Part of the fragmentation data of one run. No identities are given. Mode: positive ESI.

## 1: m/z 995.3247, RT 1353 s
345.166 Th, 11 | 355.412 Th, 15 | 483.127 Th, 11 | 763.288 Th, 30 | 809.679 Th, 26 | 820.747 Th, 12 | 823.961 Th, 15 | 905.609 Th, 26 | 907.044 Th, 35 | 913.582 Th, 14 | 935.702 Th, 20 | 937.790 Th, 26 | 950.017 Th, 17 | 959.287 Th, 18 | 976.891 Th, 22 | 977.695 Th, 100 | 978.949 Th, 14 | 986.625 Th, 30.

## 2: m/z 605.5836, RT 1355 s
299.228 Th, 78 | 300.289 Th, 4 | 345.352 Th, 4 | 346.319 Th, 73 | 569.722 Th, 8 | 570.535 Th, 90 | 587.376 Th, 4 | 588.496 Th, 100.

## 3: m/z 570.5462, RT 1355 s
120.991 Th, 4 | 123.143 Th, 6 | 125.031 Th, 3 | 135.013 Th, 10 | 137.065 Th, 6 | 149.024 Th, 7 | 151.048 Th, 4 | 158.096 Th, 4 | 163.073 Th, 4 | 172.172 Th, 3 | 207.160 Th, 4 | 225.135 Th, 51 | 254.238 Th, 28 | 271.275 Th, 9 | 272.246 Th, 100 | 299.217 Th, 38 | 328.256 Th, 19 | 496.445 Th, 8.

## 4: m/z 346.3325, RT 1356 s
81.086 Th, 9 | 93.068 Th, 6 | 95.074 Th, 10 | 96.064 Th, 7 | 97.066 Th, 9 | 98.090 Th, 6 | 109.084 Th, 6 | 111.064 Th, 6 | 121.042 Th, 23 | 135.050 Th, 25 | 136.092 Th, 6 | 149.112 Th, 14 | 158.157 Th, 8 | 163.124 Th, 6 | 172.158 Th, 7 | 253.317 Th, 8 | 254.311 Th, 59 | 272.308 Th, 100.

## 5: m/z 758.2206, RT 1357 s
147.066 Th, 20 | 149.045 Th, 60 | 207.032 Th, 10 | 221.084 Th, 49 | 225.043 Th, 27 | 239.095 Th, 12 | 266.999 Th, 7 | 281.051 Th, 100 | 285.010 Th, 11 | 299.062 Th, 62 | 326.966 Th, 13 | 341.018 Th, 74 | 344.976 Th, 14 | 355.070 Th, 45 | 359.029 Th, 45 | 415.037 Th, 56 | 429.089 Th, 18 | 475.003 Th, 7.

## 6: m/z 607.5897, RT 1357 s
112.958 Th, 6 | 115.951 Th, 6 | 117.898 Th, 5 | 187.112 Th, 6 | 270.232 Th, 5 | 284.267 Th, 6 | 299.261 Th, 8 | 342.727 Th, 6 | 347.337 Th, 14 | 348.341 Th, 11 | 352.433 Th, 5 | 417.467 Th, 7 | 439.202 Th, 10 | 440.167 Th, 6 | 490.777 Th, 6 | 495.266 Th, 100 | 551.328 Th, 56 | 572.548 Th, 10.

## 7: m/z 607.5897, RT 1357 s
299.233 Th, 21 | 300.225 Th, 38 | 301.217 Th, 24 | 346.311 Th, 18 | 347.296 Th, 33 | 348.304 Th, 28 | 495.175 Th, 2 | 551.273 Th, 28 | 570.471 Th, 3 | 571.660 Th, 11 | 572.514 Th, 81 | 588.911 Th, 1 | 589.666 Th, 10 | 590.502 Th, 100.

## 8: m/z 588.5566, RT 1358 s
225.135 Th, 17 | 243.176 Th, 13 | 253.225 Th, 1 | 254.237 Th, 3 | 271.248 Th, 3 | 272.249 Th, 9 | 290.258 Th, 11 | 299.202 Th, 56 | 300.230 Th, 7 | 328.302 Th, 2 | 345.332 Th, 9 | 346.294 Th, 67 | 568.586 Th, 4 | 569.524 Th, 23 | 570.479 Th, 100.

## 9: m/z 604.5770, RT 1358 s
109.047 Th, 5 | 118.874 Th, 6 | 279.936 Th, 6 | 285.089 Th, 6 | 299.258 Th, 100 | 317.839 Th, 6 | 345.327 Th, 87 | 395.021 Th, 5 | 431.802 Th, 5 | 431.988 Th, 5 | 444.166 Th, 5 | 527.263 Th, 5 | 532.769 Th, 5 | 569.541 Th, 57.

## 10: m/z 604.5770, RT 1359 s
299.193 Th, 69 | 300.117 Th, 2 | 344.423 Th, 3 | 345.256 Th, 63 | 568.496 Th, 4 | 569.468 Th, 82 | 586.596 Th, 7 | 587.450 Th, 100.

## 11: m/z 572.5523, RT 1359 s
123.043 Th, 6 | 135.039 Th, 13 | 136.010 Th, 9 | 137.039 Th, 8 | 149.044 Th, 8 | 151.087 Th, 6 | 225.126 Th, 57 | 226.164 Th, 39 | 254.239 Th, 26 | 255.247 Th, 28 | 272.253 Th, 91 | 273.253 Th, 100 | 274.251 Th, 14 | 299.226 Th, 22 | 300.200 Th, 29 | 328.290 Th, 14 | 329.287 Th, 25 | 497.467 Th, 15.

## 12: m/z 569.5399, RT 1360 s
121.015 Th, 5 | 123.016 Th, 7 | 125.102 Th, 3 | 135.046 Th, 12 | 137.046 Th, 6 | 149.134 Th, 7 | 151.055 Th, 4 | 163.076 Th, 3 | 172.204 Th, 4 | 207.108 Th, 5 | 225.160 Th, 50 | 254.260 Th, 25 | 271.287 Th, 4 | 272.277 Th, 100 | 283.258 Th, 3 | 299.212 Th, 14 | 328.276 Th, 19 | 496.520 Th, 10.

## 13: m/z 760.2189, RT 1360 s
147.066 Th, 29 | 149.045 Th, 94 | 184.073 Th, 63 | 221.084 Th, 54 | 225.043 Th, 28 | 281.051 Th, 100 | 282.052 Th, 37 | 283.048 Th, 54 | 299.061 Th, 65 | 301.060 Th, 26 | 341.018 Th, 56 | 342.018 Th, 30 | 343.015 Th, 42 | 355.070 Th, 31 | 359.029 Th, 37 | 361.025 Th, 37 | 415.037 Th, 32 | 417.035 Th, 47.

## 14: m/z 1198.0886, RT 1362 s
530.326 Th, 24 | 570.378 Th, 29 | 571.199 Th, 27 | 598.217 Th, 28 | 664.494 Th, 26 | 724.764 Th, 37 | 862.663 Th, 44 | 864.593 Th, 41 | 887.469 Th, 25 | 936.311 Th, 23 | 1009.972 Th, 37 | 1084.302 Th, 25 | 1109.874 Th, 55 | 1113.810 Th, 46 | 1137.914 Th, 69 | 1140.914 Th, 28 | 1164.205 Th, 38 | 1180.145 Th, 100.

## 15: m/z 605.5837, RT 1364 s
299.269 Th, 37 | 300.314 Th, 42 | 346.317 Th, 34 | 347.414 Th, 36 | 551.202 Th, 2 | 569.663 Th, 1 | 570.584 Th, 7 | 571.539 Th, 90 | 588.080 Th, 2 | 588.939 Th, 14 | 589.569 Th, 100.

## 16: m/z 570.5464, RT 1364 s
121.048 Th, 6 | 123.017 Th, 5 | 134.988 Th, 12 | 136.976 Th, 5 | 149.039 Th, 7 | 172.112 Th, 4 | 207.173 Th, 5 | 225.116 Th, 47 | 226.163 Th, 12 | 254.235 Th, 26 | 255.215 Th, 7 | 272.245 Th, 100 | 273.237 Th, 26 | 299.180 Th, 36 | 300.218 Th, 12 | 328.278 Th, 22 | 329.359 Th, 5 | 496.434 Th, 7.

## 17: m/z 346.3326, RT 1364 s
81.067 Th, 7 | 83.035 Th, 4 | 84.044 Th, 4 | 95.084 Th, 9 | 96.064 Th, 5 | 97.093 Th, 12 | 106.988 Th, 4 | 109.104 Th, 5 | 111.110 Th, 5 | 114.104 Th, 4 | 121.066 Th, 14 | 134.990 Th, 19 | 149.071 Th, 12 | 158.119 Th, 5 | 253.268 Th, 6 | 254.264 Th, 52 | 271.317 Th, 9 | 272.269 Th, 100.

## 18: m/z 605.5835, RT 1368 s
299.232 Th, 78 | 300.237 Th, 5 | 345.263 Th, 3 | 346.297 Th, 75 | 568.725 Th, 1 | 569.523 Th, 7 | 570.525 Th, 86 | 587.511 Th, 9 | 588.500 Th, 100.

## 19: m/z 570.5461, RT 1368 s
121.041 Th, 5 | 123.062 Th, 6 | 135.017 Th, 11 | 136.969 Th, 5 | 149.038 Th, 5 | 151.048 Th, 4 | 158.116 Th, 4 | 163.092 Th, 4 | 225.099 Th, 46 | 253.157 Th, 3 | 254.284 Th, 28 | 271.294 Th, 10 | 272.206 Th, 100 | 299.173 Th, 45 | 328.229 Th, 21 | 496.502 Th, 10 | 552.530 Th, 4 | 553.316 Th, 9.

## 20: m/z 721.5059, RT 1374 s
130.996 Th, 38 | 158.992 Th, 36 | 184.073 Th, 100 | 396.222 Th, 38 | 442.884 Th, 35 | 477.204 Th, 36 | 510.543 Th, 40 | 549.307 Th, 65 | 600.354 Th, 45 | 605.376 Th, 45 | 661.431 Th, 61.

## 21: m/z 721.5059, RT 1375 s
341.136 Th, 11 | 477.198 Th, 12 | 489.301 Th, 11 | 574.870 Th, 11 | 591.138 Th, 14 | 636.180 Th, 26 | 647.351 Th, 17 | 660.763 Th, 23 | 661.397 Th, 73 | 663.228 Th, 27 | 665.288 Th, 14 | 675.464 Th, 15 | 677.378 Th, 11 | 685.679 Th, 28 | 686.583 Th, 38 | 702.740 Th, 28 | 703.568 Th, 100 | 704.571 Th, 38.

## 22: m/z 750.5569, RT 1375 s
184.043 Th, 100 | 185.020 Th, 31 | 364.310 Th, 14 | 390.314 Th, 60 | 662.642 Th, 12 | 663.505 Th, 31 | 664.767 Th, 8 | 669.521 Th, 8 | 676.479 Th, 13 | 687.208 Th, 21 | 689.297 Th, 12 | 690.587 Th, 41 | 692.440 Th, 20 | 707.175 Th, 8 | 714.667 Th, 13 | 715.550 Th, 27 | 732.586 Th, 66 | 733.558 Th, 18.

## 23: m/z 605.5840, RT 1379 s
151.073 Th, 8 | 193.120 Th, 3 | 299.298 Th, 70 | 300.116 Th, 3 | 345.355 Th, 4 | 346.278 Th, 71 | 461.335 Th, 4 | 517.333 Th, 7 | 519.662 Th, 3 | 531.432 Th, 3 | 545.354 Th, 15 | 547.247 Th, 7 | 549.380 Th, 5 | 561.467 Th, 4 | 569.427 Th, 13 | 570.479 Th, 78 | 587.434 Th, 51 | 588.448 Th, 100.

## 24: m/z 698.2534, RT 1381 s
147.066 Th, 15 | 149.045 Th, 43 | 167.056 Th, 4 | 207.033 Th, 24 | 209.012 Th, 4 | 221.085 Th, 100 | 225.043 Th, 54 | 239.095 Th, 27 | 281.051 Th, 43 | 285.010 Th, 2 | 295.103 Th, 33 | 299.062 Th, 25 | 313.114 Th, 3 | 341.018 Th, 2 | 355.070 Th, 10 | 359.029 Th, 1 | 369.122 Th, 14 | 415.037 Th, 1.

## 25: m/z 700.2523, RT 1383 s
147.066 Th, 19 | 149.045 Th, 59 | 207.032 Th, 21 | 221.084 Th, 100 | 222.085 Th, 28 | 223.081 Th, 34 | 225.043 Th, 58 | 226.044 Th, 15 | 227.039 Th, 18 | 239.095 Th, 26 | 281.051 Th, 32 | 282.051 Th, 15 | 283.049 Th, 19 | 295.103 Th, 26 | 297.100 Th, 15 | 299.062 Th, 24 | 301.059 Th, 13 | 369.122 Th, 10.

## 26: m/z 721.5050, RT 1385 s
109.101 Th, 66 | 116.926 Th, 48 | 123.042 Th, 71 | 135.993 Th, 46 | 163.811 Th, 63 | 184.073 Th, 88 | 204.856 Th, 42 | 270.052 Th, 55 | 276.071 Th, 51 | 295.195 Th, 100 | 442.293 Th, 55 | 605.373 Th, 55 | 607.455 Th, 61 | 661.438 Th, 73.

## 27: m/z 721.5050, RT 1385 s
505.284 Th, 11 | 531.317 Th, 11 | 591.192 Th, 20 | 595.298 Th, 14 | 607.364 Th, 48 | 636.047 Th, 22 | 643.503 Th, 12 | 647.475 Th, 13 | 660.729 Th, 19 | 661.489 Th, 100 | 665.346 Th, 11 | 675.401 Th, 14 | 685.531 Th, 21 | 686.563 Th, 19 | 694.508 Th, 22 | 702.454 Th, 24 | 703.446 Th, 75 | 704.453 Th, 31.

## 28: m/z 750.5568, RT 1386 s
184.177 Th, 19 | 198.059 Th, 14 | 390.190 Th, 28 | 466.278 Th, 14 | 607.461 Th, 16 | 626.541 Th, 82 | 662.853 Th, 24 | 663.575 Th, 52 | 665.544 Th, 33 | 668.498 Th, 13 | 687.279 Th, 46 | 690.362 Th, 100 | 692.565 Th, 20 | 715.551 Th, 47 | 723.674 Th, 28 | 731.689 Th, 43 | 732.542 Th, 100 | 733.544 Th, 54.

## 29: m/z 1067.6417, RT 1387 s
787.332 Th, 15 | 788.331 Th, 3 | 843.394 Th, 73 | 844.397 Th, 19 | 899.457 Th, 94 | 900.459 Th, 25 | 955.519 Th, 100 | 956.521 Th, 29 | 1011.581 Th, 21 | 1012.585 Th, 6 | 1067.643 Th, 2.

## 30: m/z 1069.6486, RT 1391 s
732.268 Th, 1 | 787.335 Th, 1 | 788.334 Th, 7 | 789.337 Th, 9 | 843.395 Th, 6 | 844.398 Th, 33 | 845.400 Th, 53 | 899.452 Th, 3 | 900.460 Th, 33 | 901.463 Th, 79 | 955.531 Th, 1 | 956.523 Th, 25 | 957.526 Th, 100 | 1012.582 Th, 2 | 1013.588 Th, 25 | 1069.649 Th, 2.

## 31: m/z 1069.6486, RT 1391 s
901.453 Th, 1 | 956.547 Th, 6 | 957.488 Th, 20 | 1012.854 Th, 28 | 1013.550 Th, 100 | 1014.152 Th, 3 | 1014.767 Th, 1.

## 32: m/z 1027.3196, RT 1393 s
149.045 Th, 2 | 163.060 Th, 5 | 207.031 Th, 1 | 207.069 Th, 4 | 221.085 Th, 1 | 223.064 Th, 7 | 224.063 Th, 1 | 225.044 Th, 2 | 237.079 Th, 100 | 238.080 Th, 23 | 239.076 Th, 17 | 281.051 Th, 2 | 299.060 Th, 1 | 311.098 Th, 5 | 312.099 Th, 1.

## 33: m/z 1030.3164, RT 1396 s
163.060 Th, 3 | 216.072 Th, 3 | 223.063 Th, 6 | 237.079 Th, 100 | 238.080 Th, 36 | 239.076 Th, 50 | 240.075 Th, 7 | 311.099 Th, 5 | 382.135 Th, 3 | 449.826 Th, 3 | 457.955 Th, 3 | 465.393 Th, 3 | 487.770 Th, 3 | 551.808 Th, 3 | 670.239 Th, 4 | 763.907 Th, 3 | 786.679 Th, 3 | 932.186 Th, 3.

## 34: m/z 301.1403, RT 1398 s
136.993 Th, 1 | 152.997 Th, 1 | 160.962 Th, 1 | 188.944 Th, 1 | 191.201 Th, 1 | 229.040 Th, 1 | 240.164 Th, 12 | 240.992 Th, 1 | 241.939 Th, 1 | 244.278 Th, 1 | 245.115 Th, 2 | 255.250 Th, 2 | 259.233 Th, 1 | 270.267 Th, 1 | 273.199 Th, 1 | 283.075 Th, 3 | 284.117 Th, 3 | 301.143 Th, 100.

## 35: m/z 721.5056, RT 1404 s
109.102 Th, 67 | 122.070 Th, 69 | 123.042 Th, 84 | 181.084 Th, 100 | 383.187 Th, 68 | 653.073 Th, 75 | 687.612 Th, 59 | 702.168 Th, 47 | 702.218 Th, 48 | 704.950 Th, 55.

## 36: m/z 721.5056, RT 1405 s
435.208 Th, 11 | 515.309 Th, 15 | 531.293 Th, 12 | 533.256 Th, 12 | 591.343 Th, 17 | 595.282 Th, 15 | 636.246 Th, 24 | 647.311 Th, 16 | 660.885 Th, 25 | 661.539 Th, 83 | 663.377 Th, 11 | 675.559 Th, 16 | 685.476 Th, 40 | 686.624 Th, 16 | 694.520 Th, 11 | 702.712 Th, 46 | 703.554 Th, 100 | 704.598 Th, 48.

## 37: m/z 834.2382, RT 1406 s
149.045 Th, 47 | 221.084 Th, 72 | 222.085 Th, 16 | 225.043 Th, 21 | 239.095 Th, 19 | 281.051 Th, 57 | 282.051 Th, 20 | 283.048 Th, 21 | 285.010 Th, 18 | 299.061 Th, 35 | 341.018 Th, 30 | 343.016 Th, 17 | 355.070 Th, 100 | 356.070 Th, 44 | 357.067 Th, 68 | 359.029 Th, 17 | 415.038 Th, 18 | 417.036 Th, 20.

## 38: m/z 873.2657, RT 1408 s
309.238 Th, 39 | 699.684 Th, 14 | 753.572 Th, 12 | 788.135 Th, 19 | 798.649 Th, 11 | 799.510 Th, 22 | 810.781 Th, 21 | 812.629 Th, 81 | 813.566 Th, 72 | 814.765 Th, 42 | 826.664 Th, 34 | 827.659 Th, 11 | 836.773 Th, 22 | 837.617 Th, 12 | 838.603 Th, 15 | 854.688 Th, 100 | 855.646 Th, 72 | 856.611 Th, 16.

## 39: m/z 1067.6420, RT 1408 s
843.396 Th, 4 | 899.457 Th, 21 | 900.467 Th, 2 | 955.519 Th, 100 | 956.521 Th, 8 | 1011.582 Th, 13 | 1012.591 Th, 1 | 1067.653 Th, 1.

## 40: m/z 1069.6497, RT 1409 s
844.397 Th, 2 | 845.400 Th, 3 | 900.461 Th, 9 | 901.464 Th, 20 | 955.527 Th, 2 | 956.523 Th, 27 | 957.526 Th, 100 | 958.524 Th, 4 | 1012.589 Th, 2 | 1013.588 Th, 12.

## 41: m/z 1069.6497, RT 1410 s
956.526 Th, 6 | 957.466 Th, 16 | 1012.610 Th, 25 | 1013.468 Th, 100 | 1014.273 Th, 3.

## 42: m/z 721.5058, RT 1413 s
153.053 Th, 65 | 184.075 Th, 100 | 255.118 Th, 99 | 295.995 Th, 67 | 313.737 Th, 75 | 321.895 Th, 74 | 357.139 Th, 72 | 465.652 Th, 57 | 469.014 Th, 82 | 471.052 Th, 56 | 511.559 Th, 71 | 701.905 Th, 67.

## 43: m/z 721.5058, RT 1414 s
489.288 Th, 13 | 519.307 Th, 12 | 591.045 Th, 27 | 595.384 Th, 18 | 605.388 Th, 17 | 636.342 Th, 19 | 647.355 Th, 12 | 649.304 Th, 12 | 661.506 Th, 84 | 662.637 Th, 13 | 663.508 Th, 19 | 675.500 Th, 19 | 685.413 Th, 33 | 686.492 Th, 30 | 694.613 Th, 22 | 702.685 Th, 44 | 703.516 Th, 100 | 704.511 Th, 56.

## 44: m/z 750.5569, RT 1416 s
120.888 Th, 21 | 121.135 Th, 22 | 122.075 Th, 23 | 154.124 Th, 29 | 162.200 Th, 25 | 176.125 Th, 21 | 229.225 Th, 23 | 244.246 Th, 23 | 314.086 Th, 21 | 335.384 Th, 22 | 361.396 Th, 22 | 464.111 Th, 22 | 480.785 Th, 25 | 523.348 Th, 26 | 626.583 Th, 100 | 668.491 Th, 26 | 669.486 Th, 30.

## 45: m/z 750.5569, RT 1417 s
282.170 Th, 12 | 505.509 Th, 10 | 626.619 Th, 58 | 629.446 Th, 14 | 638.556 Th, 10 | 663.514 Th, 15 | 665.374 Th, 12 | 687.416 Th, 26 | 690.308 Th, 52 | 691.777 Th, 14 | 692.570 Th, 28 | 694.506 Th, 14 | 704.606 Th, 10 | 714.531 Th, 24 | 715.605 Th, 27 | 731.542 Th, 15 | 732.614 Th, 100 | 733.690 Th, 20.

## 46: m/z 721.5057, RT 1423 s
112.108 Th, 49 | 112.886 Th, 48 | 184.073 Th, 100 | 258.720 Th, 66 | 271.998 Th, 58 | 418.886 Th, 68 | 432.950 Th, 75 | 499.068 Th, 68 | 612.019 Th, 73.

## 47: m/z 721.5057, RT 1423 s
477.282 Th, 3 | 493.261 Th, 3 | 547.538 Th, 3 | 591.386 Th, 7 | 633.395 Th, 5 | 636.332 Th, 6 | 647.343 Th, 7 | 658.687 Th, 4 | 660.838 Th, 11 | 661.471 Th, 23 | 663.486 Th, 10 | 685.592 Th, 9 | 686.522 Th, 9 | 694.514 Th, 4 | 702.670 Th, 14 | 703.564 Th, 26 | 704.455 Th, 17 | 721.512 Th, 100.

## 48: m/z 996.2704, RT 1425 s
236.982 Th, 100 | 281.022 Th, 9 | 311.155 Th, 19 | 341.018 Th, 7 | 355.076 Th, 8 | 371.014 Th, 7 | 385.078 Th, 6 | 429.011 Th, 11 | 459.146 Th, 7 | 503.032 Th, 8 | 907.964 Th, 7 | 911.273 Th, 7 | 933.778 Th, 7 | 936.044 Th, 9 | 937.745 Th, 7 | 938.750 Th, 6 | 977.822 Th, 26 | 978.786 Th, 16.

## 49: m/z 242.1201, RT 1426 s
81.053 Th, 10 | 121.075 Th, 6 | 123.016 Th, 6 | 124.986 Th, 6 | 154.154 Th, 8 | 169.071 Th, 19 | 170.079 Th, 6 | 179.155 Th, 8 | 182.032 Th, 80 | 183.029 Th, 17 | 184.101 Th, 9 | 196.132 Th, 8 | 197.245 Th, 6 | 200.167 Th, 31 | 206.119 Th, 19 | 222.904 Th, 9 | 224.096 Th, 100 | 225.164 Th, 46.

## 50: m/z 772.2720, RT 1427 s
147.066 Th, 15 | 149.045 Th, 41 | 167.056 Th, 4 | 207.032 Th, 22 | 209.012 Th, 4 | 221.084 Th, 100 | 225.043 Th, 51 | 227.023 Th, 1 | 239.095 Th, 26 | 266.999 Th, 2 | 281.051 Th, 39 | 285.010 Th, 2 | 295.103 Th, 19 | 299.062 Th, 24 | 313.114 Th, 2 | 341.018 Th, 2 | 355.070 Th, 10 | 369.122 Th, 8.

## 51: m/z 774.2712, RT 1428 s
147.066 Th, 17 | 149.045 Th, 48 | 207.032 Th, 21 | 221.084 Th, 100 | 222.085 Th, 25 | 223.081 Th, 24 | 225.043 Th, 52 | 226.043 Th, 14 | 227.039 Th, 13 | 239.095 Th, 28 | 241.092 Th, 8 | 281.051 Th, 36 | 282.052 Th, 13 | 283.048 Th, 14 | 295.103 Th, 19 | 297.101 Th, 10 | 299.062 Th, 20 | 301.059 Th, 8.

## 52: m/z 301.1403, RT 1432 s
111.136 Th, 1 | 119.055 Th, 1 | 152.025 Th, 1 | 155.186 Th, 1 | 187.028 Th, 1 | 197.110 Th, 4 | 223.167 Th, 2 | 227.188 Th, 2 | 229.230 Th, 1 | 231.110 Th, 2 | 240.197 Th, 19 | 241.091 Th, 2 | 242.254 Th, 1 | 243.146 Th, 2 | 245.144 Th, 5 | 264.961 Th, 1 | 283.266 Th, 6 | 301.144 Th, 100.

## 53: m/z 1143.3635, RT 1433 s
308.901 Th, 21 | 438.411 Th, 21 | 471.189 Th, 37 | 700.999 Th, 26 | 738.524 Th, 25 | 809.678 Th, 28 | 823.719 Th, 90 | 826.787 Th, 24 | 967.814 Th, 25 | 1012.609 Th, 27 | 1054.957 Th, 26 | 1058.365 Th, 100 | 1084.739 Th, 22 | 1087.093 Th, 21 | 1091.579 Th, 41 | 1094.053 Th, 25 | 1097.242 Th, 21 | 1125.044 Th, 31.

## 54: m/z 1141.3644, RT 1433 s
599.492 Th, 21 | 797.602 Th, 38 | 968.989 Th, 28 | 1022.061 Th, 19 | 1034.872 Th, 20 | 1053.116 Th, 18 | 1054.016 Th, 22 | 1055.914 Th, 87 | 1057.010 Th, 100 | 1079.138 Th, 33 | 1080.124 Th, 31 | 1080.879 Th, 45 | 1081.984 Th, 47 | 1083.192 Th, 18 | 1104.826 Th, 35 | 1122.897 Th, 85 | 1123.792 Th, 91 | 1124.599 Th, 25.

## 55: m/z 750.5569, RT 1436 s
351.250 Th, 26 | 620.393 Th, 19 | 626.574 Th, 64 | 663.596 Th, 45 | 665.038 Th, 38 | 665.762 Th, 28 | 686.648 Th, 18 | 687.509 Th, 27 | 689.660 Th, 33 | 690.577 Th, 51 | 692.495 Th, 37 | 694.284 Th, 32 | 701.181 Th, 17 | 714.523 Th, 38 | 715.623 Th, 64 | 731.664 Th, 74 | 732.584 Th, 100 | 733.569 Th, 20.

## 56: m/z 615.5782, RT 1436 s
614.409 Th, 21 | 614.734 Th, 1 | 615.242 Th, 1 | 615.287 Th, 1 | 615.410 Th, 13 | 615.580 Th, 100 | 615.792 Th, 1 | 615.841 Th, 1 | 615.888 Th, 1.

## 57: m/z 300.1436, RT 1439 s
114.093 Th, 9 | 130.025 Th, 13 | 166.083 Th, 16 | 184.187 Th, 11 | 187.137 Th, 20 | 192.072 Th, 18 | 212.257 Th, 10 | 237.837 Th, 33 | 239.026 Th, 9 | 240.872 Th, 48 | 242.054 Th, 31 | 254.122 Th, 42 | 258.127 Th, 20 | 264.145 Th, 20 | 265.285 Th, 13 | 280.137 Th, 14 | 282.199 Th, 95 | 283.144 Th, 100.

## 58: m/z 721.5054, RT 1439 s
109.101 Th, 55 | 123.042 Th, 92 | 197.079 Th, 100 | 244.997 Th, 40 | 253.289 Th, 48 | 357.149 Th, 95 | 371.164 Th, 67 | 426.480 Th, 47 | 433.907 Th, 50 | 438.416 Th, 49 | 454.008 Th, 50 | 605.378 Th, 72 | 702.517 Th, 51.

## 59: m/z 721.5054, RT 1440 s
387.168 Th, 16 | 507.212 Th, 11 | 515.331 Th, 12 | 533.404 Th, 11 | 591.279 Th, 16 | 633.439 Th, 17 | 636.314 Th, 36 | 647.468 Th, 11 | 660.735 Th, 14 | 661.497 Th, 80 | 663.390 Th, 18 | 665.371 Th, 14 | 685.540 Th, 49 | 686.732 Th, 25 | 694.450 Th, 17 | 702.801 Th, 38 | 703.502 Th, 100 | 704.453 Th, 51.

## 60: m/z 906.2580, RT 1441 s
147.065 Th, 14 | 149.045 Th, 43 | 184.073 Th, 6 | 207.032 Th, 15 | 221.084 Th, 74 | 225.043 Th, 35 | 239.095 Th, 21 | 266.999 Th, 16 | 281.051 Th, 56 | 285.010 Th, 28 | 299.061 Th, 34 | 341.018 Th, 89 | 344.976 Th, 7 | 355.070 Th, 100 | 359.029 Th, 57 | 400.985 Th, 20 | 415.037 Th, 21 | 429.088 Th, 32.

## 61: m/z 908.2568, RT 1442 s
149.045 Th, 71 | 221.084 Th, 100 | 222.084 Th, 23 | 225.043 Th, 52 | 239.095 Th, 28 | 281.051 Th, 67 | 285.010 Th, 32 | 299.061 Th, 45 | 341.018 Th, 93 | 342.018 Th, 39 | 343.015 Th, 45 | 355.070 Th, 100 | 356.070 Th, 49 | 357.067 Th, 56 | 359.028 Th, 60 | 360.029 Th, 31 | 361.026 Th, 29 | 431.088 Th, 24.

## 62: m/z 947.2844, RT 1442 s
184.073 Th, 100 | 220.028 Th, 19 | 279.332 Th, 20 | 373.883 Th, 17 | 606.447 Th, 23 | 646.556 Th, 21 | 662.553 Th, 20 | 921.543 Th, 26.

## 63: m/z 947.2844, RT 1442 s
645.525 Th, 15 | 646.511 Th, 35 | 662.542 Th, 23 | 811.672 Th, 21 | 816.959 Th, 20 | 817.677 Th, 15 | 857.668 Th, 22 | 859.608 Th, 14 | 861.567 Th, 15 | 862.517 Th, 25 | 884.528 Th, 17 | 886.702 Th, 67 | 887.655 Th, 44 | 910.854 Th, 26 | 911.837 Th, 32 | 928.697 Th, 100 | 929.719 Th, 77 | 930.523 Th, 24.

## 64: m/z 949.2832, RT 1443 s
341.228 Th, 12 | 455.292 Th, 7 | 691.505 Th, 8 | 811.707 Th, 10 | 817.530 Th, 7 | 860.403 Th, 11 | 863.790 Th, 7 | 864.573 Th, 8 | 887.894 Th, 13 | 888.615 Th, 11 | 889.816 Th, 9 | 892.020 Th, 9 | 902.534 Th, 11 | 912.868 Th, 13 | 913.679 Th, 11 | 930.644 Th, 28 | 931.643 Th, 100 | 932.667 Th, 33.

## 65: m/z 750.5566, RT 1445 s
635.513 Th, 13 | 636.586 Th, 25 | 660.532 Th, 11 | 661.572 Th, 13 | 662.917 Th, 20 | 663.611 Th, 34 | 664.898 Th, 11 | 686.949 Th, 12 | 687.708 Th, 23 | 689.630 Th, 16 | 690.538 Th, 32 | 692.523 Th, 20 | 713.292 Th, 16 | 714.452 Th, 12 | 715.556 Th, 44 | 731.784 Th, 46 | 732.558 Th, 100 | 733.578 Th, 28.

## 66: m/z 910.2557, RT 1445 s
283.035 Th, 12 | 342.086 Th, 19 | 343.018 Th, 26 | 355.083 Th, 33 | 356.070 Th, 27 | 357.070 Th, 56 | 358.073 Th, 16 | 429.135 Th, 43 | 430.080 Th, 53 | 431.038 Th, 100 | 432.065 Th, 46 | 433.034 Th, 53 | 849.756 Th, 13 | 850.643 Th, 14 | 881.764 Th, 24 | 891.640 Th, 21 | 892.889 Th, 43 | 893.698 Th, 24.

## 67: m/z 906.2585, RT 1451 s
147.066 Th, 15 | 149.045 Th, 44 | 184.073 Th, 77 | 207.032 Th, 13 | 221.084 Th, 79 | 225.043 Th, 35 | 239.095 Th, 21 | 266.999 Th, 16 | 281.051 Th, 60 | 285.010 Th, 26 | 299.062 Th, 34 | 341.018 Th, 88 | 344.976 Th, 9 | 355.070 Th, 100 | 359.029 Th, 57 | 400.984 Th, 21 | 415.037 Th, 20 | 429.088 Th, 25.

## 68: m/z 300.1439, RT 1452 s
94.007 Th, 4 | 109.088 Th, 5 | 112.026 Th, 9 | 153.853 Th, 4 | 167.940 Th, 7 | 183.157 Th, 11 | 211.147 Th, 28 | 215.945 Th, 9 | 222.943 Th, 3 | 240.125 Th, 31 | 241.172 Th, 24 | 254.113 Th, 20 | 255.236 Th, 5 | 258.100 Th, 10 | 258.880 Th, 12 | 265.123 Th, 41 | 281.780 Th, 23 | 283.049 Th, 100.

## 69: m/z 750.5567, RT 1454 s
427.299 Th, 22 | 618.508 Th, 17 | 626.638 Th, 26 | 636.575 Th, 23 | 652.391 Th, 19 | 663.403 Th, 52 | 664.832 Th, 21 | 687.510 Th, 25 | 690.512 Th, 46 | 691.609 Th, 14 | 692.569 Th, 28 | 706.497 Th, 13 | 714.669 Th, 15 | 715.661 Th, 62 | 731.559 Th, 37 | 732.544 Th, 100 | 733.712 Th, 21 | 741.359 Th, 13.

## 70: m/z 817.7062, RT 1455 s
184.024 Th, 100 | 185.023 Th, 26 | 186.007 Th, 10 | 629.626 Th, 1 | 729.693 Th, 2 | 739.601 Th, 2 | 743.683 Th, 2 | 755.638 Th, 2 | 757.700 Th, 10 | 759.723 Th, 2 | 771.578 Th, 1 | 781.826 Th, 2 | 798.609 Th, 4 | 799.703 Th, 37 | 800.659 Th, 6 | 801.716 Th, 4.

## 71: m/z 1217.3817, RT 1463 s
689.711 Th, 65 | 837.748 Th, 29 | 853.359 Th, 53 | 858.001 Th, 47 | 869.747 Th, 39 | 939.060 Th, 44 | 1105.980 Th, 52 | 1129.930 Th, 69 | 1141.228 Th, 31 | 1156.761 Th, 52 | 1159.039 Th, 56 | 1160.114 Th, 90 | 1164.704 Th, 81 | 1174.875 Th, 54 | 1176.879 Th, 40 | 1183.418 Th, 46 | 1198.807 Th, 55 | 1199.599 Th, 100.

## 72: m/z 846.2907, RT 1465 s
147.066 Th, 13 | 149.045 Th, 39 | 167.055 Th, 5 | 207.032 Th, 22 | 209.012 Th, 5 | 221.084 Th, 100 | 225.043 Th, 56 | 227.021 Th, 1 | 239.095 Th, 27 | 266.998 Th, 2 | 281.051 Th, 38 | 285.010 Th, 3 | 295.103 Th, 22 | 299.062 Th, 23 | 313.113 Th, 2 | 341.016 Th, 3 | 355.070 Th, 11 | 369.121 Th, 7.

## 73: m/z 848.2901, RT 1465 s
147.065 Th, 16 | 149.045 Th, 51 | 207.032 Th, 23 | 221.084 Th, 100 | 222.085 Th, 24 | 223.081 Th, 22 | 225.043 Th, 57 | 226.043 Th, 12 | 227.039 Th, 13 | 239.095 Th, 28 | 240.095 Th, 9 | 281.051 Th, 33 | 282.051 Th, 10 | 283.048 Th, 10 | 295.102 Th, 22 | 299.062 Th, 24 | 301.059 Th, 7 | 355.070 Th, 8.

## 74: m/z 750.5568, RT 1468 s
430.315 Th, 5 | 626.747 Th, 3 | 663.482 Th, 11 | 665.222 Th, 12 | 672.903 Th, 5 | 687.310 Th, 11 | 689.822 Th, 7 | 690.479 Th, 9 | 691.275 Th, 5 | 692.504 Th, 10 | 704.666 Th, 4 | 714.523 Th, 8 | 715.547 Th, 23 | 722.483 Th, 6 | 731.610 Th, 12 | 732.550 Th, 32 | 733.519 Th, 13 | 750.560 Th, 100.

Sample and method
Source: Homo sapiens
MS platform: LTQ Velos ETD
Method: lipidomics LC-MS/MS positive mode
Material: cerebrospinal fluid
Clinical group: undiagnosed disease patient or family member
Title: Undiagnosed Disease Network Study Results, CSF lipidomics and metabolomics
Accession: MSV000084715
